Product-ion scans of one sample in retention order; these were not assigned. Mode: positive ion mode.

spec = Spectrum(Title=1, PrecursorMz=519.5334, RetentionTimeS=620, mzs=[237.2088, 516.5891, 517.5229, 449.3704, 517.6004, 450.3697, 477.4897, 451.3904, 483.9344, 167.1015, 517.5865, 435.3909, 499.5105, 125.1644, 221.1787, 136.1630, 257.2112, 210.1073, 387.4196, 123.0777, 342.7043, 483.4441, 517.4184, 209.1476, 123.1506, 238.2142, 459.4329, 149.0817, 516.5404, 139.1499, 195.1467, 306.2958, 393.3622], intensities=[100, 99, 91, 89, 77, 66, 66, 63, 56, 54, 51, 50, 50, 50, 50, 49, 49, 48, 47, 46, 46, 46, 46, 45, 44, 44, 44, 43, 42, 41, 41, 41, 41])

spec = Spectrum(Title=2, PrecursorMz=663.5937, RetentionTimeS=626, mzs=[663.5885, 661.6332, 494.6810, 365.2867, 227.0118, 313.2141, 661.7175, 647.0494, 531.5689, 303.1959, 563.5624, 659.6210, 221.2444, 409.4188, 632.0541, 229.0181, 293.2622, 450.4099, 540.6153, 660.7102, 198.9306, 300.9646, 660.7228, 558.9850, 375.3385, 465.0888, 603.6420, 247.1883, 291.0542, 458.3312, 620.6118, 257.1348, 263.2252, 306.2223, 363.4326, 423.0140], intensities=[100, 93, 32, 28, 27, 26, 22, 21, 19, 18, 18, 18, 17, 17, 17, 17, 17, 17, 17, 17, 17, 17, 17, 16, 16, 16, 16, 15, 15, 15, 15, 15, 15, 15, 15, 15])

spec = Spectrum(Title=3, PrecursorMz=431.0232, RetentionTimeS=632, mzs=[226.9982, 158.9929, 429.3628, 429.4153, 428.8315, 429.3131, 319.2663, 371.3832, 123.0713, 371.2947, 339.3318, 207.1802, 161.0882, 349.3446, 391.3593, 115.9759, 167.1439, 259.1504, 363.2489, 159.9966, 291.2411, 331.2953, 365.2052, 429.2798, 193.1205, 251.1797, 374.3866, 415.3686, 227.0340, 263.1743, 356.8360, 361.3475, 367.1553, 387.2711, 417.3438, 429.2191], intensities=[100, 37, 24, 23, 13, 12, 12, 12, 11, 11, 11, 10, 10, 10, 10, 10, 10, 9, 9, 9, 9, 9, 9, 9, 9, 9, 9, 9, 9, 9, 9, 9, 9, 9, 9, 9])

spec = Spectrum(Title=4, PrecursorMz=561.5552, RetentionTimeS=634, mzs=[561.5563, 449.4019, 450.4034, 559.6459, 558.6476, 337.2428, 559.5338, 559.7126, 559.5933, 559.5757, 227.0106, 449.4894, 127.0591, 123.0747, 502.5906, 237.1743, 549.8133, 527.4604, 502.4879, 544.5798, 289.1794, 489.5468, 154.1662, 472.5750, 495.4009, 526.0123, 559.1498, 207.1869, 253.1668, 307.2192, 387.3908, 458.9143, 161.0981, 361.2515, 373.3271, 471.4809], intensities=[100, 37, 23, 16, 13, 11, 9, 9, 8, 8, 7, 7, 6, 6, 6, 6, 6, 6, 6, 6, 5, 5, 5, 5, 5, 5, 5, 5, 5, 5, 5, 5, 5, 5, 5, 5])

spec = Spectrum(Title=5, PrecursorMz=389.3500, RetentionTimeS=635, mzs=[389.3493, 323.2268, 150.1714, 250.1765, 193.1258, 333.3644, 179.1109, 343.2859, 140.8162, 237.1731, 331.2749, 93.9527, 270.2141, 373.2924, 387.2914, 169.0199, 235.1860, 314.2259, 345.3839, 93.0923, 215.2313, 231.1891, 333.2472, 341.2716, 371.2378, 204.1355, 257.2912, 291.2376, 319.2597, 330.3005, 331.3033, 332.2823, 385.1219, 252.7869, 294.3028, 303.2237], intensities=[100, 9, 8, 8, 8, 8, 7, 7, 7, 7, 7, 7, 7, 7, 7, 7, 6, 6, 6, 6, 6, 6, 6, 6, 6, 6, 6, 6, 6, 6, 6, 6, 6, 6, 5, 5])

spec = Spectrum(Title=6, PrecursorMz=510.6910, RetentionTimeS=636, mzs=[510.6880, 508.4619, 492.6699, 508.7037, 139.1466, 507.4612, 508.6919, 125.1659, 387.3672, 507.6891, 209.1311, 284.2586, 239.1926, 257.1174, 177.0418, 421.3535, 446.4553, 98.1268, 354.1279, 410.2691, 411.3503, 423.3252, 124.1148, 311.2901, 487.9288, 123.0681, 153.2014, 267.1906, 377.3673, 215.1787, 121.0910, 173.0757, 318.8686, 357.2436, 494.6855], intensities=[100, 23, 16, 15, 13, 12, 8, 8, 8, 7, 7, 7, 7, 7, 7, 7, 7, 6, 6, 6, 6, 6, 6, 6, 6, 6, 6, 6, 6, 6, 6, 6, 6, 6, 6])

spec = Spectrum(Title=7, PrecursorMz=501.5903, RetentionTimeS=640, mzs=[501.5868, 227.0060, 159.0005, 499.5717, 499.4117, 262.1749, 498.4101, 75.9213, 313.2764, 231.1602, 498.6959, 441.3995, 345.2742, 304.3317, 378.3602, 466.4301, 355.2987, 499.4969, 161.1349, 484.4844, 175.0809, 301.2837, 363.3352, 437.3291, 162.1041, 235.1843, 298.9940, 304.2970, 209.1584, 295.0832, 333.3584, 405.3783, 429.8923, 433.4649, 492.2967], intensities=[100, 30, 19, 19, 10, 9, 8, 8, 8, 8, 7, 7, 7, 7, 7, 7, 7, 7, 6, 6, 6, 6, 6, 6, 6, 6, 6, 6, 6, 6, 6, 6, 6, 6, 6])

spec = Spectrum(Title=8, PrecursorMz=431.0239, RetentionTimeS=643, mzs=[159.0009, 160.0074, 429.4492, 429.3844, 123.1517, 385.3239, 332.2378, 123.0678, 307.3056, 169.0872, 368.3469, 243.1857, 394.3391, 162.1732, 429.3325, 161.0573, 185.0893, 319.2659, 345.3638, 428.4074, 147.1471, 262.2050, 291.1926, 343.2444, 347.3276, 369.4135, 276.2408, 184.8186, 234.1974, 359.3531, 363.2684, 261.2357, 331.2589, 389.3274, 123.1075, 227.0114], intensities=[100, 45, 41, 38, 32, 31, 30, 29, 29, 27, 27, 27, 27, 25, 25, 25, 25, 25, 25, 24, 24, 23, 23, 23, 23, 23, 22, 21, 21, 21, 21, 21, 21, 21, 20, 20])

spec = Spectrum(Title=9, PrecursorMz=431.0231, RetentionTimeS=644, mzs=[159.0040, 227.0053, 429.4065, 277.2396, 147.0774, 301.2544, 428.4167, 371.3448, 251.2321, 329.3062, 369.2726, 249.1712, 320.1955, 223.1431, 276.1917, 361.3217, 415.3824, 367.3474, 109.1253, 160.0135, 233.1359, 345.4020, 363.2426, 429.3626, 265.1986, 182.1309, 219.1825, 257.1824, 365.2445, 373.3322, 297.2190, 333.0334, 221.1317, 429.3531, 195.1530, 215.1230], intensities=[100, 57, 34, 29, 26, 26, 24, 24, 22, 22, 22, 22, 22, 21, 21, 21, 21, 21, 20, 20, 20, 20, 20, 20, 20, 19, 19, 19, 19, 19, 19, 19, 18, 18, 18, 18])

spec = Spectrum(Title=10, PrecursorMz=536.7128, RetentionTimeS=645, mzs=[536.7098, 281.1189, 533.4834, 299.1371, 415.1513, 282.1293, 262.3153, 147.1049, 534.5186, 401.3971, 483.6597, 495.3945, 327.0501, 181.1357, 496.4264, 301.1404, 149.0830, 534.4711, 534.6937, 96.1064, 229.1053, 71.0124, 99.0695, 475.4564, 506.4440, 434.4502, 446.4137, 139.0713, 352.3020, 403.3902, 237.1710, 200.9118, 128.1473, 364.3587], intensities=[100, 28, 24, 20, 14, 10, 10, 10, 10, 9, 9, 9, 8, 8, 8, 8, 8, 8, 8, 7, 7, 7, 7, 7, 7, 7, 7, 7, 7, 7, 7, 6, 6, 6])

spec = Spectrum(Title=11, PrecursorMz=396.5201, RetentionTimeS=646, mzs=[172.2182, 207.2376, 186.2385, 195.1159, 394.3430, 225.2349, 290.3116, 280.2428, 287.2672, 145.1797, 155.9789, 158.1956, 317.2227, 47.9793, 165.1335, 282.2658, 336.2468, 219.1496, 231.2400, 105.0593, 173.2186, 241.2623, 331.2395, 181.1372, 236.1726, 109.0930, 179.0403, 182.1405, 191.2372, 259.2361, 263.2350, 329.3259, 352.0987, 359.3518, 308.2782, 357.2569], intensities=[100, 58, 55, 42, 42, 38, 38, 37, 37, 36, 36, 36, 36, 34, 34, 34, 34, 33, 33, 33, 33, 32, 32, 31, 30, 30, 30, 30, 30, 30, 30, 30, 30, 29, 28, 28])

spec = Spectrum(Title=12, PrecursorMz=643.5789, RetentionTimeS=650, mzs=[575.5745, 576.5774, 577.5824, 641.6913, 204.1868, 276.1904, 463.4249, 641.5856, 641.7458, 641.5435, 640.6049, 641.8499, 303.2583, 412.6674, 640.7062, 227.0096, 431.9070, 193.1341, 195.1976, 138.0967, 232.1949, 359.3875, 449.3924, 500.6127, 262.3187, 297.3188, 518.6281, 439.4059, 629.7043, 557.0432, 640.7526, 643.5851, 387.3712, 585.6783, 615.5594], intensities=[100, 47, 17, 15, 13, 12, 8, 8, 8, 6, 6, 6, 5, 5, 5, 5, 5, 5, 5, 4, 4, 4, 4, 4, 4, 4, 4, 4, 4, 4, 4, 4, 4, 4, 4])

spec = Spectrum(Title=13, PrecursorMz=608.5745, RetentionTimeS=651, mzs=[608.5751, 282.3489, 85.0651, 225.1458, 227.0044, 138.1715, 203.2264, 504.6543, 279.2215, 240.1478, 390.4014, 408.3803, 548.4699, 607.0504, 431.3694, 591.7683, 606.5708, 574.6943, 335.3079, 424.4562, 383.2959, 221.2444, 284.6984, 481.5088, 520.7096, 605.2764, 363.3719, 365.2981, 447.3482, 492.5430], intensities=[100, 10, 9, 9, 8, 8, 8, 8, 8, 7, 7, 7, 7, 7, 7, 7, 7, 7, 7, 7, 7, 6, 6, 6, 6, 6, 6, 6, 6, 6])

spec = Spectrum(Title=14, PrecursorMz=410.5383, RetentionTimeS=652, mzs=[158.1935, 186.2316, 157.1786, 99.0102, 191.2301, 109.1254, 193.1258, 247.2008, 173.1804, 107.1198, 185.1683, 189.2096, 130.1561, 162.1381, 163.1840, 324.3980, 292.3052, 335.4026, 351.2644, 357.4355, 362.1436, 265.1113, 156.1755, 408.4970, 351.3727, 200.2495, 306.3128, 277.2018], intensities=[100, 41, 39, 37, 35, 35, 35, 35, 33, 32, 31, 31, 30, 30, 28, 27, 27, 25, 23, 23, 21, 20, 14, 14, 13, 9, 7, 6])

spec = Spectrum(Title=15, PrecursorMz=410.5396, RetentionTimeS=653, mzs=[158.1920, 123.1145, 391.2396, 170.2020, 109.1370, 156.1773, 186.2263, 112.1422, 179.1642, 219.1591, 354.2852, 277.2880, 153.0905, 263.1800, 343.3080, 125.1258, 251.1881, 97.1199, 128.1699, 256.3215, 316.8813, 253.1763, 137.1230, 293.2009, 287.2195], intensities=[100, 45, 41, 38, 35, 34, 29, 28, 28, 28, 28, 26, 26, 26, 25, 24, 23, 22, 22, 21, 19, 18, 16, 16, 11])

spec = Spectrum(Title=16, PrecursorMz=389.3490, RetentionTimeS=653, mzs=[389.3479, 387.3941, 341.2831, 153.0880, 263.2252, 249.1763, 265.2150, 331.2961, 387.3260, 387.4176, 373.3207, 301.2547, 334.2626, 331.2671, 201.0982, 235.1921, 346.3685, 253.2048, 333.3571, 342.2725, 148.1415, 155.1464, 276.3045, 203.1498, 380.4603, 262.2122, 251.8068, 387.1557, 303.3727], intensities=[100, 8, 8, 7, 7, 7, 7, 7, 7, 7, 7, 6, 6, 6, 6, 6, 6, 5, 5, 5, 4, 4, 4, 4, 3, 3, 3, 2, 2])

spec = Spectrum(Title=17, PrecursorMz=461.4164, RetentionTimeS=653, mzs=[461.4113, 367.4120, 459.4042, 459.4680, 191.0603, 459.4518, 167.1490, 277.2516, 235.1921, 279.2237, 402.3890, 177.1345, 125.1436, 401.4121, 135.0148, 308.2493, 374.4509, 401.3616, 419.4272, 189.1138, 435.3597, 122.1028, 191.1255, 400.4588, 416.4607, 217.1687, 249.2392, 368.4036, 459.3785, 361.3641, 378.2892, 291.3089, 292.2099, 403.4518, 291.1797, 292.1861], intensities=[100, 73, 67, 61, 52, 51, 46, 46, 38, 38, 38, 37, 36, 36, 35, 35, 35, 35, 35, 34, 34, 33, 33, 33, 33, 32, 32, 32, 32, 31, 31, 30, 30, 30, 30, 30])

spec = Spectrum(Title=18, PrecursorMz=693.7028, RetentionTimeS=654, mzs=[693.7031, 690.6693, 100.9867, 362.3216, 245.2861, 691.6035, 186.1338, 123.1432, 249.2109, 306.3581, 555.6782, 392.4413, 602.7180, 515.5061, 133.1157, 495.7022, 627.5484, 123.0725, 321.2759, 691.6893, 644.3384, 689.6724, 451.3989, 500.1793, 639.5424, 164.1185, 305.3173, 383.2998, 529.5928, 295.0305, 331.3432, 349.2789, 351.2906, 363.0191, 378.3783, 633.6464], intensities=[100, 6, 6, 6, 6, 6, 6, 5, 5, 5, 5, 5, 5, 5, 5, 5, 5, 5, 5, 5, 5, 5, 4, 4, 4, 4, 4, 4, 4, 4, 4, 4, 4, 4, 4, 4])

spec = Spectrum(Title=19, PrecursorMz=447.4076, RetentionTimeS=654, mzs=[447.4076, 445.4751, 445.3759, 445.4387, 445.4042, 359.3478, 206.1396, 179.1535, 333.2735, 405.3932, 169.1778, 357.2812, 389.4066, 193.1286, 261.2075, 181.0287, 397.9771, 94.9974, 177.1875, 262.2154, 263.2381, 123.0725, 278.2102, 291.1934, 136.0738, 155.0398, 238.1839, 293.2758, 387.2654, 389.3206, 403.4238, 317.2747, 359.3799, 377.4341, 387.3482, 236.1913], intensities=[100, 34, 23, 20, 14, 11, 9, 9, 9, 9, 8, 8, 8, 8, 8, 8, 8, 7, 7, 7, 7, 7, 7, 7, 7, 7, 7, 7, 7, 7, 7, 7, 7, 7, 7, 6])

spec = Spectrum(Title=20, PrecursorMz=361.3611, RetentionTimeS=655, mzs=[361.3643, 303.2306, 159.0002, 274.9265, 77.8732, 123.0725, 345.2877, 289.2489, 304.2678, 219.2446, 359.3460, 165.1248, 344.4042, 258.7683, 359.3033, 301.2202, 196.1526, 104.9896, 111.9821, 341.2605, 105.0186, 303.3103, 120.1423, 191.1118, 263.1929, 284.3022, 291.2274, 324.9791, 342.3903, 346.3389, 181.1385, 207.1497, 316.3323, 359.2252, 299.2198, 192.1451], intensities=[100, 70, 69, 67, 64, 63, 61, 59, 59, 58, 57, 56, 56, 54, 54, 53, 52, 51, 51, 51, 49, 49, 48, 48, 48, 47, 47, 47, 47, 47, 46, 46, 44, 44, 43, 42])

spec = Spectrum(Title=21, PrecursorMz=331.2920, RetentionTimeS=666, mzs=[175.1077, 179.0995, 181.0895, 232.2507, 231.1660, 280.2396, 329.3892, 290.2197, 300.2296, 205.1678, 181.1618, 213.1673, 111.1394, 181.1270, 288.2496, 103.9794, 305.1991, 259.1855, 301.2202, 329.2627, 206.1297, 190.0227, 107.1079, 72.0926, 229.7640], intensities=[100, 98, 92, 92, 88, 86, 86, 82, 82, 80, 78, 76, 74, 72, 72, 70, 68, 66, 66, 66, 64, 60, 46, 10, 10])

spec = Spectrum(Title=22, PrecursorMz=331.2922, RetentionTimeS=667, mzs=[123.1446, 276.2365, 180.1811, 177.1720, 165.1612, 329.2888, 177.9730, 95.1040, 223.1724, 261.2929, 249.1971, 273.1981, 329.2592, 140.1096, 106.0857, 275.2086, 193.1203, 314.2301, 315.2436, 258.0534, 272.1617], intensities=[100, 96, 94, 85, 83, 79, 77, 74, 74, 74, 68, 66, 62, 58, 57, 49, 45, 42, 40, 36, 32])

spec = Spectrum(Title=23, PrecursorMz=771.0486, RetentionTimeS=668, mzs=[226.9983, 363.0021, 431.0013, 494.6656, 767.8911, 267.1424, 364.0172, 768.7884, 767.8521, 519.4142, 279.1494, 767.6829, 354.9673, 294.2014, 186.1585, 768.9014, 409.1356, 424.3606, 428.9237, 285.1609, 610.6060, 362.2228, 364.3321, 495.6909, 746.2877, 277.1569, 453.3797, 470.9811, 331.3617, 333.3065, 363.2925, 465.3265, 477.4220, 215.1666, 223.1100, 227.0487], intensities=[100, 35, 21, 12, 10, 10, 10, 9, 9, 9, 8, 8, 8, 8, 8, 8, 7, 7, 7, 7, 7, 7, 7, 7, 7, 6, 6, 6, 6, 6, 6, 6, 6, 6, 6, 6])

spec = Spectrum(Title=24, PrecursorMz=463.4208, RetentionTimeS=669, mzs=[461.4283, 461.3831, 461.4622, 460.5234, 351.2798, 360.3204, 215.1393, 127.0655, 375.3811, 109.0546, 137.1272, 333.2850, 405.3890, 446.3840, 177.1309, 232.2448, 237.1634, 389.3505, 390.2834, 149.1675, 235.1848, 244.1540, 355.0577, 407.3310, 444.4810, 128.8578, 153.1268, 221.1689, 336.2604, 402.3245, 403.3975, 119.0884, 179.1100, 374.0005, 111.0283, 174.0529], intensities=[100, 60, 39, 35, 24, 24, 23, 22, 22, 21, 21, 21, 21, 21, 21, 21, 21, 21, 21, 20, 20, 20, 20, 20, 20, 20, 20, 20, 20, 20, 20, 20, 20, 20, 19, 19])

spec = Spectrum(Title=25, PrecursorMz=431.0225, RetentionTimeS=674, mzs=[159.0006, 227.0019, 429.4037, 221.1721, 415.3800, 375.3427, 195.1383, 416.3756, 209.1300, 429.2265, 175.0735, 190.2067, 201.1734, 373.3298, 193.1373, 374.2589, 377.2414, 361.2887, 279.2117, 343.2757, 291.2215, 429.3427, 126.0580, 129.1202, 220.1491, 331.3332, 375.4111, 281.1975, 315.2404, 345.2422, 345.3217, 101.0788, 159.0803, 237.1667, 301.2973, 371.3803], intensities=[100, 52, 42, 32, 31, 26, 24, 23, 23, 23, 22, 22, 21, 21, 21, 21, 20, 20, 19, 19, 19, 19, 18, 18, 18, 18, 18, 18, 18, 18, 18, 17, 17, 17, 17, 17])

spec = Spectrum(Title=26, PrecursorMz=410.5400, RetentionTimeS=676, mzs=[172.2088, 158.1918, 186.2283, 153.0880, 365.3416, 408.2932, 203.1919, 173.1645, 351.3034, 70.0584, 359.3513, 125.0480, 189.1737, 213.1449, 264.1970, 189.2175, 301.2842, 81.8688, 191.2297, 351.2549, 155.0868, 408.3294, 253.2102, 265.1588, 126.9875, 329.2180, 335.3023, 213.1885, 151.1584, 217.1564, 152.1757, 275.2290, 215.1927, 158.1307, 341.2397, 199.1183], intensities=[100, 85, 40, 30, 30, 30, 29, 28, 28, 28, 28, 27, 26, 26, 26, 25, 25, 24, 24, 24, 23, 23, 23, 23, 22, 22, 22, 21, 21, 21, 20, 20, 20, 18, 18, 17])

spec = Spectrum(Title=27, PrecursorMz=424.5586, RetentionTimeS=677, mzs=[170.2039, 123.0728, 172.2129, 200.2540, 356.8357, 237.1756, 136.0798, 293.2155, 165.1343, 165.0934, 235.2045, 308.2785, 135.0739, 201.2525, 221.1793, 404.2986, 295.2402, 83.1052, 109.1333, 397.4003, 422.3475, 140.1146, 223.2623, 227.0824, 179.1344, 194.1475, 263.1933, 330.8377, 176.2026, 305.2142, 317.3222, 93.0909, 195.1556, 230.0888, 306.8194, 309.2543], intensities=[100, 89, 88, 75, 71, 68, 65, 64, 60, 58, 57, 56, 55, 54, 54, 54, 52, 51, 51, 51, 51, 50, 49, 49, 48, 48, 48, 46, 45, 45, 45, 44, 44, 44, 44, 44])

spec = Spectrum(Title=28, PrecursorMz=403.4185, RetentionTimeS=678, mzs=[345.2918, 345.3287, 313.2894, 213.1832, 331.3846, 213.2268, 122.1369, 207.2012, 317.3257, 132.1382, 155.0514, 193.2472, 218.2495, 331.1202, 159.0198, 194.1364, 401.3416, 190.2041, 329.2647, 133.0205, 263.3292, 344.2731, 401.3782, 134.0161, 135.0346, 178.2191, 247.2012, 314.2961, 383.3101, 385.3861, 267.1642, 343.2656, 349.3626, 249.1861, 275.2376, 293.2530], intensities=[100, 70, 66, 64, 64, 62, 61, 61, 61, 60, 60, 58, 58, 58, 57, 56, 56, 55, 55, 53, 53, 53, 53, 52, 52, 52, 52, 52, 52, 52, 51, 51, 51, 49, 49, 49])

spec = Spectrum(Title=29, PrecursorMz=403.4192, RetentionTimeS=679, mzs=[343.2934, 255.2286, 176.0456, 401.3517, 289.2329, 193.1376, 348.2555, 162.1462, 137.1042, 281.2236, 343.2642, 123.0809, 181.1422, 275.2142, 107.1169, 343.3658, 347.3630, 143.0500, 331.2953, 285.2704, 293.2292, 373.3226, 401.3198, 363.2610, 291.2793, 187.0894, 319.3222, 92.0780, 304.8562, 277.2654, 341.2813, 345.3086, 396.2636, 147.0921, 179.1572, 237.2291], intensities=[100, 71, 67, 65, 64, 62, 61, 58, 57, 56, 56, 55, 55, 53, 52, 52, 52, 49, 49, 48, 48, 48, 48, 47, 46, 45, 45, 44, 44, 43, 43, 43, 42, 40, 40, 40])

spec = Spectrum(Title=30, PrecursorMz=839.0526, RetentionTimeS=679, mzs=[431.0480, 227.0181, 363.0405, 494.7112, 499.0495, 835.9350, 305.3057, 287.2102, 295.0521, 836.9649, 320.2403, 99.1082, 321.3026, 445.3520, 409.3466, 697.6072, 155.1393, 214.1949, 377.3718, 308.0166, 361.3855, 449.3810, 229.0296, 244.2520, 247.2132, 262.0738, 286.9910, 433.9829, 447.4127, 631.6204, 343.3252, 352.9703, 574.3366, 637.4869, 365.0463, 375.3676], intensities=[100, 74, 50, 26, 24, 19, 17, 15, 15, 15, 15, 14, 13, 13, 13, 12, 12, 12, 12, 12, 12, 11, 11, 11, 11, 11, 11, 11, 11, 11, 11, 11, 11, 11, 11, 11])

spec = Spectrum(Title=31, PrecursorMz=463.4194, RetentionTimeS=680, mzs=[461.4249, 401.4164, 461.3968, 309.2544, 263.2323, 167.0686, 376.4319, 269.1852, 163.0817, 399.3591, 99.0703, 331.3485, 405.3560, 181.1327, 177.1405, 401.3521, 417.3417, 175.1737, 186.1334, 235.1588, 260.1990, 263.1936, 165.1320, 293.2599, 417.4068, 125.1403, 168.1174, 171.1532, 231.1862, 237.2114, 334.3809, 427.3596, 321.2917, 461.4925, 124.0871, 138.1027], intensities=[100, 57, 57, 39, 31, 30, 29, 29, 28, 28, 27, 27, 27, 26, 26, 26, 26, 25, 25, 25, 25, 25, 24, 24, 24, 24, 24, 24, 24, 24, 24, 24, 23, 23, 23, 23])

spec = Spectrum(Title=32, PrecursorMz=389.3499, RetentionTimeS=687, mzs=[389.3519, 387.3396, 275.1895, 235.1637, 321.2750, 275.2292, 151.1328, 209.2393, 239.9124, 149.0600, 287.2151, 267.2373, 276.2075, 279.1961, 284.3113, 334.2909, 319.2730, 365.8872, 215.2418, 245.2133, 283.2249, 153.1287, 257.2103, 189.0262, 197.1032, 179.0354, 233.8528, 263.1951, 331.3055, 342.8500, 189.0962, 316.9229, 317.2702, 331.2737, 277.2091, 347.2944], intensities=[100, 17, 17, 13, 12, 12, 11, 10, 9, 9, 9, 9, 8, 8, 8, 8, 8, 8, 8, 8, 8, 8, 8, 8, 8, 7, 7, 7, 7, 7, 7, 7, 7, 7, 7, 7])

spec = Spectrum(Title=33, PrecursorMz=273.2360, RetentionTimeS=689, mzs=[235.9036, 215.1928, 271.2624, 109.1281, 135.0389, 137.1311, 112.1049, 230.1609, 271.2263, 184.1748, 170.1491, 271.1935], intensities=[100, 92, 88, 82, 74, 68, 66, 62, 62, 60, 56, 50])

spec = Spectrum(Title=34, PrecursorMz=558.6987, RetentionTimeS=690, mzs=[556.5659, 227.0105, 377.3770, 267.9928, 338.8858, 365.2911, 349.1378, 347.3994, 417.4065, 489.3836, 259.1196, 159.1589, 197.1388, 196.1228, 217.1377, 305.2981, 321.2757, 489.5378, 289.2328, 363.2776, 319.2986, 540.7166, 556.5172, 121.1300, 357.2687, 555.6339, 113.1261, 360.3660, 367.2758, 445.4998, 555.0150, 555.5284], intensities=[100, 96, 70, 62, 59, 58, 57, 56, 55, 53, 52, 51, 51, 50, 50, 49, 49, 49, 47, 47, 46, 46, 46, 45, 45, 45, 44, 44, 44, 44, 44, 44])

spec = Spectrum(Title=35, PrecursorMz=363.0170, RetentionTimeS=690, mzs=[361.3712, 159.0090, 361.3407, 227.0170, 361.2166, 361.2577, 343.2898, 304.2223, 153.0980, 175.1958, 360.1657, 277.2212, 193.1349, 124.0745, 297.2119, 123.0775, 251.1964, 275.2765, 294.2578, 306.3019, 319.3627, 303.2807, 219.1192, 279.1564, 279.2728, 314.2679, 125.0552, 179.1887, 217.1905, 179.1514, 265.1719, 275.3119, 188.8929, 250.2540, 125.1433, 303.3757], intensities=[100, 65, 56, 44, 17, 15, 12, 12, 11, 11, 11, 10, 10, 10, 9, 9, 9, 9, 9, 9, 9, 9, 9, 9, 9, 9, 8, 8, 8, 8, 8, 8, 8, 8, 8, 8])

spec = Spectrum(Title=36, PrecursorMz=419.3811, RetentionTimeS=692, mzs=[419.3813, 235.1904, 417.3521, 417.4048, 402.4286, 402.3116, 293.2084, 121.1228, 248.1930, 401.3987, 221.2079, 294.2099, 417.4632, 218.9755, 125.1358, 175.0784, 251.2030, 207.1831, 263.2405, 329.2842, 362.3704, 417.3271, 127.1411, 355.3120, 279.2554, 391.2786, 199.1437, 267.1888, 371.3294, 153.0993, 263.2012, 265.2401, 349.3007, 360.3156, 289.2192, 309.2419], intensities=[100, 22, 21, 19, 18, 14, 13, 13, 13, 13, 13, 12, 11, 11, 11, 11, 11, 11, 11, 11, 10, 10, 10, 10, 10, 10, 10, 10, 10, 9, 9, 9, 9, 9, 9, 9])

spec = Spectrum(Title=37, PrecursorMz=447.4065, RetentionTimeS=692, mzs=[447.4078, 445.4792, 179.0320, 445.4503, 378.3314, 415.3401, 445.3983, 149.9923, 231.1972, 251.1904, 221.1754, 399.3798, 427.3945, 269.2424, 357.3484, 445.3482, 377.3589, 208.1210, 349.2692, 203.1233, 319.3018, 277.1447, 385.3011, 165.1723, 376.3711, 385.4041, 403.2916, 185.0861, 224.1991, 304.2428, 310.3069, 393.3208, 403.4275, 179.1126, 181.1268, 374.3234], intensities=[100, 24, 15, 13, 9, 9, 8, 8, 7, 7, 7, 7, 7, 6, 6, 6, 6, 6, 6, 6, 6, 6, 6, 6, 6, 6, 6, 5, 5, 5, 5, 5, 5, 5, 5, 5])

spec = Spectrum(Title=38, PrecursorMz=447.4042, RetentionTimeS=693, mzs=[445.4787, 445.4394, 445.3956, 387.3129, 388.3953, 292.8162, 309.2430, 362.3679, 247.2008, 263.2350, 428.4199, 390.3277, 390.2216, 149.1505, 159.0073, 289.2778, 445.3165, 321.3585, 179.0546, 195.1056, 322.9626, 91.1030, 107.1109, 140.0820, 207.1494, 107.9954, 215.1931, 275.2271, 307.2440, 179.0372, 272.9171, 291.3058, 345.3105, 345.3401, 355.3020, 379.2858], intensities=[100, 87, 72, 40, 39, 35, 35, 35, 34, 30, 30, 29, 29, 28, 28, 28, 28, 27, 26, 26, 26, 25, 25, 25, 25, 25, 25, 25, 25, 24, 24, 24, 24, 24, 24, 24])

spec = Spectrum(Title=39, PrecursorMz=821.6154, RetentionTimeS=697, mzs=[685.6409, 686.6469, 687.6459, 161.1544, 158.1405, 227.0159, 819.9081, 155.1760, 665.6573, 231.2847, 669.8803, 157.1403, 473.4284, 818.8652, 594.6711, 160.1622, 163.1683, 328.1995, 409.1924, 819.7382, 159.1637, 363.0339, 703.6461, 716.7667, 371.3895, 683.7792, 106.0050, 164.1941, 431.0338, 682.1354, 323.3565, 481.2694, 490.4568, 685.7599, 481.4109, 597.6601], intensities=[100, 39, 14, 14, 12, 12, 8, 7, 7, 6, 6, 6, 5, 5, 5, 5, 5, 5, 5, 5, 5, 5, 5, 5, 5, 5, 4, 4, 4, 4, 4, 4, 4, 4, 4, 4])

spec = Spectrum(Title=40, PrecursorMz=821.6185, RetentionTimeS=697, mzs=[685.6423, 686.6464, 161.1532, 687.6506, 159.0103, 819.9236, 163.1706, 325.1826, 157.1289, 157.1456, 819.8846, 431.0311, 158.2012, 187.1519, 501.5583, 725.5883, 817.8495, 473.0917, 154.1639, 685.8986, 818.8513, 323.1032, 156.1777, 467.4069, 818.7411, 380.0366, 491.3708, 162.0650, 751.8533, 162.1768, 701.6450, 485.5331, 160.0190, 164.1968, 477.1310, 477.5224], intensities=[100, 47, 17, 11, 9, 8, 7, 7, 6, 6, 5, 5, 5, 5, 5, 4, 4, 4, 4, 4, 4, 4, 4, 4, 4, 4, 4, 4, 4, 4, 4, 3, 3, 3, 3, 3])

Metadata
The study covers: Acropora, Porites
MS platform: maXis
Sample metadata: extract: 70% methanol; material: coral or algae tissue disc; method: maXis qTOF positive mode; setting: Malden island; transect sample: A
Title: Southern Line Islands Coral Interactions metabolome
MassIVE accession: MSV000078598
